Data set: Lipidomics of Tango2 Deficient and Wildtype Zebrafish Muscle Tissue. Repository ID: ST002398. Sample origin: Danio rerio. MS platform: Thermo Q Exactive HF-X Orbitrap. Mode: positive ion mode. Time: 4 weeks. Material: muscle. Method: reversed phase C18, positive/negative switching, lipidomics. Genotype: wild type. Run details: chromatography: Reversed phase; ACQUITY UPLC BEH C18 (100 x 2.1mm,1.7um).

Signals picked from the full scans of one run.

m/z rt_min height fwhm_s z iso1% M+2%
637.4820 9.33 5.7e6 6 - - -
335.2578 9.33 5.5e6 5 - - -
1642.1493 9.35 1.8e7 8 1 98 -
218.8584 9.35 1.2e7 9 - - -
789.5779 9.35 4.4e6 10 - - -
700.5346 9.35 4.1e6 9 - - -
1632.1618 9.37 3.1e7 6 1 94 47
1448.0692 9.37 1.6e7 5 1 85 45
1487.0908 9.37 1.3e7 9 1 66 -
750.5088 9.37 1.2e7 9 1 41 -
834.5299 9.37 9.7e6 14 - - -
1508.1033 9.37 5.5e6 5 1 77 -
226.1203 9.37 4.0e6 23 - - -
1606.1447 9.39 3.8e7 6 1 97 65
1474.0851 9.39 3.0e7 10 1 93 53
746.5117 9.39 1.4e7 8 1 44 -
982.2806 9.39 4.9e6 11 - - -
778.5361 9.41 4.0e7 13 1 44 -
1524.1055 9.41 3.3e7 14 1 97 -
1477.1344 9.41 1.8e7 8 1 82 56
762.5599 9.41 8.2e6 10 1 45 -
609.4871 9.41 7.4e6 23 - - -
1533.0781 9.41 5.2e6 10 - - -
784.6611 9.41 5.2e6 8 - - -
809.5137 9.41 5.0e6 8 - - -
1205.3332 9.41 4.5e6 13 - - -
518.3249 9.41 3.4e6 10 - - -
816.5904 9.43 5.6e7 9 1 50 -
689.5586 9.43 5.3e7 9 - - -
790.5363 9.43 1.7e7 8 1 44 -
1503.1412 9.43 1.3e7 9 1 99 46
1445.1080 9.43 1.1e7 6 1 101 69
794.5079 9.43 1.0e7 6 - - -
1471.1223 9.43 8.9e6 8 1 111 101
637.5175 9.43 8.7e6 11 1 59 -
602.5215 9.43 5.8e6 11 - - -
1500.1017 9.45 5.6e7 9 1 93 41
776.5219 9.45 2.3e7 9 1 43 -
1496.1084 9.45 1.7e7 9 1 106 74
635.5022 9.45 1.2e7 9 1 27 -
650.5211 9.45 8.4e6 13 - - -
835.5324 9.45 6.7e6 13 - - -
1549.6039 9.45 4.5e6 6 - - -
574.4911 9.45 4.1e6 8 - - -
1526.1152 9.47 4.3e7 9 1 81 42
1520.0697 9.47 3.2e7 8 1 87 -
1522.1233 9.47 2.3e7 9 1 90 -
1494.0520 9.47 1.3e7 6 1 83 -
788.5757 9.47 1.0e7 13 - - -
820.5263 9.47 1.0e7 10 1 57 -
664.5292 9.47 7.6e6 5 - - -
773.5903 9.47 6.9e6 9 - - -
702.5453 9.47 5.7e6 10 - - -
1484.1037 9.47 4.7e6 8 - - -
1350.3773 9.47 3.5e6 14 - - -
1722.4650 9.47 2.9e6 11 - - -
716.5575 9.50 2.1e7 8 1 35 -
728.5592 9.50 1.3e7 8 - - -
690.5414 9.50 8.9e6 5 - - -
575.5039 9.50 6.4e6 14 - - -
754.5721 9.50 5.5e6 10 - - -
1058.3005 9.50 3.7e6 6 - - -
766.5745 9.52 6.5e7 8 1 46 -
840.5534 9.52 5.8e7 9 1 55 19
613.4825 9.52 5.2e7 6 1 41 -
335.2580 9.52 2.6e7 6 - - -
630.5094 9.52 2.5e7 6 1 61 -
1682.1741 9.52 2.5e7 8 1 110 60
699.5364 9.52 2.1e7 8 1 55 -
595.4733 9.52 1.5e7 5 - - -
885.5497 9.52 1.4e7 6 1 56 -
844.5470 9.52 1.0e7 5 - - -
722.5115 9.52 7.5e6 5 - - -
1656.1627 9.54 3.7e7 5 1 97 66
848.6152 9.54 2.7e7 8 1 59 -
1570.0837 9.54 2.4e7 6 1 107 -
862.5950 9.54 2.0e7 6 1 53 -
1694.1772 9.54 1.6e7 8 1 85 -
1544.0656 9.54 1.6e7 6 1 105 -
450.8093 9.54 1.3e7 5 2 58 -
888.6123 9.54 9.8e6 8 1 67 -
572.5243 9.54 7.7e6 6 - - -
554.5148 9.54 5.0e6 5 - - -
772.5290 9.56 3.2e7 6 1 44 -
1546.1230 9.56 2.9e7 5 1 94 -
1732.1923 9.56 2.8e7 6 1 112 65
842.6073 9.56 7.1e6 9 - - -
719.5708 9.58 2.3e7 10 1 58 -
1646.1304 9.58 7.9e6 8 1 97 65
218.8635 9.60 1.2e7 6 - - -
204.8550 9.60 2.9e6 5 - - -
1634.1144 9.62 9.1e6 7 1 92 -
201.7669 9.62 4.5e6 10 - - -
1580.1481 9.64 5.3e7 9 1 94 41
1637.6362 9.64 7.2e6 7 - - -
1572.1379 9.66 5.4e7 9 1 84 -
1592.1500 9.66 3.1e7 17 1 47 35
218.8588 9.66 2.0e7 20 - - -
1534.1238 9.66 1.9e7 9 1 83 -
1570.1221 9.66 1.6e7 9 1 107 -
1688.1653 9.66 1.0e7 4 - - -
1673.1432 9.66 7.0e6 12 - - -
1715.1824 9.66 6.3e6 12 - - -
1660.1343 9.66 5.8e6 7 - - -
882.6004 9.68 5.1e7 9 1 55 -
786.5643 9.68 2.8e7 7 1 52 25
714.5085 9.68 1.9e7 12 1 45 -
573.4884 9.68 1.7e7 12 1 42 -
844.5262 9.68 1.7e7 7 1 53 -
1522.1189 9.68 1.2e7 5 - - -
1662.1424 9.68 8.7e6 12 1 61 -
1497.1088 9.68 7.0e6 6 - - -
728.5583 9.68 6.7e6 11 - - -
1626.1530 9.70 6.4e7 9 1 99 -
828.5531 9.70 5.4e7 9 1 54 -
740.5230 9.70 5.3e7 9 1 51 -
1690.1810 9.70 4.5e7 6 1 110 54
854.5675 9.70 4.5e7 6 1 49 30
599.5040 9.70 4.3e7 9 1 39 -
1560.1392 9.70 3.3e7 9 1 97 -
1584.1414 9.70 3.2e7 7 1 95 -
764.5591 9.70 3.1e7 9 1 57 -
934.6317 9.70 3.0e7 6 1 66 16
1610.1561 9.70 2.4e7 7 1 99 -
725.5516 9.70 2.4e7 6 1 55 -
680.5244 9.70 2.2e7 6 1 54 -
335.2580 9.70 1.4e7 9 - - -
870.5420 9.70 1.4e7 6 - - -
1648.1697 9.70 1.0e7 6 1 107 80
1555.1401 9.70 8.6e6 6 - - -
613.5189 9.70 8.6e6 7 - - -
844.5843 9.70 7.0e6 9 1 75 -
884.6165 9.72 4.7e7 7 1 52 -
830.5690 9.72 3.2e7 9 1 42 -
1652.1676 9.72 3.1e7 6 1 94 64
663.4987 9.72 1.6e7 6 1 51 -
1670.1815 9.72 1.5e7 6 1 89 -
804.5522 9.72 1.2e7 16 1 57 -
1543.1453 9.72 1.2e7 5 - - -
1583.1485 9.72 1.0e7 14 - - -
1716.1962 9.72 1.0e7 6 1 116 -
874.5961 9.72 5.6e6 9 - - -
817.5957 9.72 5.0e6 5 - - -
779.5417 9.72 4.8e6 9 - - -
368.4250 9.72 3.5e6 9 - - -
735.6016 9.74 4.5e7 7 1 47 -
818.5686 9.74 1.9e7 10 1 52 -
880.5847 9.74 1.9e7 6 1 65 -
816.5529 9.74 1.7e7 7 1 76 -
1609.1675 9.74 1.2e7 14 - - -
776.5805 9.74 1.1e7 7 - - -
639.4991 9.74 1.0e7 5 - - -
798.5443 9.74 8.7e6 5 - - -
1633.1661 9.74 8.6e6 6 - - -
429.3726 9.74 8.5e6 6 - - -
722.5684 9.74 8.1e6 5 - - -
878.5705 9.74 6.5e6 7 - - -
1500.4124 9.74 4.9e6 20 - - -
1678.1797 9.74 4.7e6 5 - - -
819.6108 9.74 4.7e6 6 - - -
1132.3162 9.74 4.6e6 15 - - -
1353.3719 9.74 3.1e6 15 - - -
730.5399 9.76 5.2e7 7 1 46 -
1538.1193 9.76 4.3e7 22 1 95 -
717.5436 9.76 2.8e7 5 - - -
727.5763 9.76 2.3e7 6 - - -
601.5188 9.76 1.5e7 12 1 30 -
910.6329 9.76 1.3e7 6 1 51 -
569.5415 9.76 1.2e7 5 - - -
822.5278 9.76 9.5e6 9 1 64 -
1484.1074 9.76 8.3e6 6 1 97 68
1511.1318 9.76 7.7e6 10 - - -
667.6131 9.76 6.2e6 9 - - -
802.5855 9.76 5.7e6 12 - - -
755.5412 9.76 5.3e6 19 - - -
1425.3918 9.76 4.8e6 17 1 107 -
1202.3352 9.76 4.5e6 22 - - -
685.6235 9.76 4.4e6 6 - - -
1648.4508 9.76 3.6e6 7 - - -
362.3265 9.76 3.0e6 10 - - -
1512.1043 9.79 4.1e7 6 1 91 -
752.5232 9.79 3.7e7 7 1 49 -
754.5752 9.79 2.5e7 7 1 46 -
385.2740 9.79 1.8e7 7 1 30 -
611.5041 9.79 1.8e7 7 - - -
1596.0990 9.79 1.7e7 5 - - -
713.5146 9.79 1.5e7 7 - - -
1534.0826 9.79 1.3e7 9 1 98 -
728.5233 9.79 1.1e7 16 1 49 -
1462.0886 9.79 9.5e6 7 1 111 -
734.5130 9.79 9.0e6 5 - - -
691.5759 9.79 8.6e6 5 1 41 -
812.5219 9.79 8.4e6 11 1 60 -
1506.0708 9.79 7.2e6 5 - - -
1543.0539 9.79 3.9e6 6 - - -
1476.1027 9.81 4.3e7 9 1 96 45
798.5958 9.81 3.6e7 10 1 42 -
1472.1138 9.81 3.4e7 6 1 105 60
1450.0858 9.81 1.9e7 7 1 100 43
765.5911 9.81 1.6e7 6 - - -
